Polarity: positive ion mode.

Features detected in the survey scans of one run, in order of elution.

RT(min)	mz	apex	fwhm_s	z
12.98	545.346	6.4e1	6	-
12.98	580.287	3.1e1	6	-
12.98	158.965	2.7e1	12	-
12.99	241.876	1.8e1	5	-
12.99	689.399	1.5e1	3	-
13.00	223.987	1.9e1	13	-
13.00	336.245	1.5e1	5	-
13.01	890.463	7.0e1	4	-
13.01	182.963	3.0e1	3	-
13.01	660.316	2.7e1	7	-
13.01	503.250	2.2e1	3	1
13.01	466.683	1.8e1	10	-
13.01	100.017	1.4e1	6	-
13.01	693.397	2.9e1	2	-
13.01	158.962	2.7e1	11	-
13.02	465.188	7.6e1	10	2
13.02	622.321	4.5e1	6	-
13.02	897.416	3.9e1	3	-
13.03	659.314	6.2e1	5	-
13.03	271.076	3.3e1	5	-
13.03	112.520	2.9e1	49	-
13.03	713.404	2.4e1	4	-
13.04	340.342	5.1e1	3	-
13.04	812.410	1.8e1	6	-
13.04	117.962	1.5e1	4	-
13.05	303.679	2.3e1	4	-
13.05	101.076	1.5e1	6	-
13.06	896.428	7.5e1	11	-
13.06	466.187	3.8e1	7	1
13.06	891.473	3.5e1	12	-
13.06	113.020	2.5e1	14	-
13.06	141.962	3.0e1	4	-
13.09	742.426	2.2e1	3	-
13.10	141.984	2.6e1	3	-
13.11	747.364	3.8e1	8	-
13.12	873.451	6.0e1	6	-
13.12	595.259	3.0e1	7	-
13.12	243.877	2.0e1	5	-
13.12	271.179	1.4e1	4	-
13.12	465.194	6.7e1	4	-
13.12	383.252	1.5e1	8	-
13.13	897.420	2.3e1	5	-
13.13	533.369	1.6e1	4	-
13.14	353.254	4.3e1	5	-
13.14	335.240	3.7e1	5	-
13.14	110.022	1.8e1	4	-
13.15	491.144	4.8e1	4	-
13.15	659.323	2.0e1	3	-
13.15	926.353	1.6e1	3	-
13.16	353.245	4.4e1	7	-
13.16	100.014	1.6e1	9	-
13.17	507.297	1.6e1	4	-
13.20	101.077	1.9e1	3	-
13.21	269.168	1.7e1	3	-
13.22	263.229	5.5e1	13	-
13.22	870.426	2.6e1	4	-
13.22	245.218	2.0e1	7	-
13.23	491.136	6.8e1	8	-
13.23	110.022	2.2e1	9	-
13.23	591.037	1.6e1	4	-
13.24	869.414	4.3e1	5	-
13.24	458.209	3.1e1	5	-
13.26	779.389	4.6e1	5	-
13.26	101.076	1.6e1	10	-
13.28	113.017	2.8e1	17	-
13.28	339.267	2.2e1	6	-
13.28	143.962	5.2e1	23	-
13.28	436.225	2.3e1	4	-
13.30	457.208	6.8e1	7	-
13.32	115.969	2.6e1	24	-
13.32	142.992	1.6e1	4	-
13.33	140.995	3.1e1	10	-
13.34	184.984	5.7e1	24	-
13.34	354.252	3.2e1	7	-
13.35	141.001	2.7e1	4	-
13.35	925.430	2.0e1	3	-
13.36	182.962	3.5e1	16	-
13.37	243.197	1.6e1	4	-
13.37	117.963	1.4e1	6	-
13.38	261.214	4.1e1	7	-
13.38	223.984	2.0e1	5	-
13.38	375.231	2.0e1	4	-
13.39	335.241	6.6e1	6	-
13.39	165.985	1.7e1	9	-
13.40	779.390	5.4e1	7	1
13.40	774.428	2.9e1	4	-
13.41	461.234	1.6e1	4	-
13.43	336.313	2.8e1	4	-
13.43	140.995	2.7e1	3	-
13.44	143.960	4.4e1	6	-
13.45	112.523	2.5e1	6	-
13.47	113.020	3.2e1	20	-
13.50	492.246	6.1e1	9	-
13.50	182.959	2.8e1	4	-
13.50	184.981	5.3e1	5	-
13.50	474.247	2.9e1	7	-
13.50	992.466	2.0e1	4	-
13.51	141.982	3.1e1	4	-
13.51	542.153	2.3e1	5	-
13.51	507.244	1.6e1	5	-
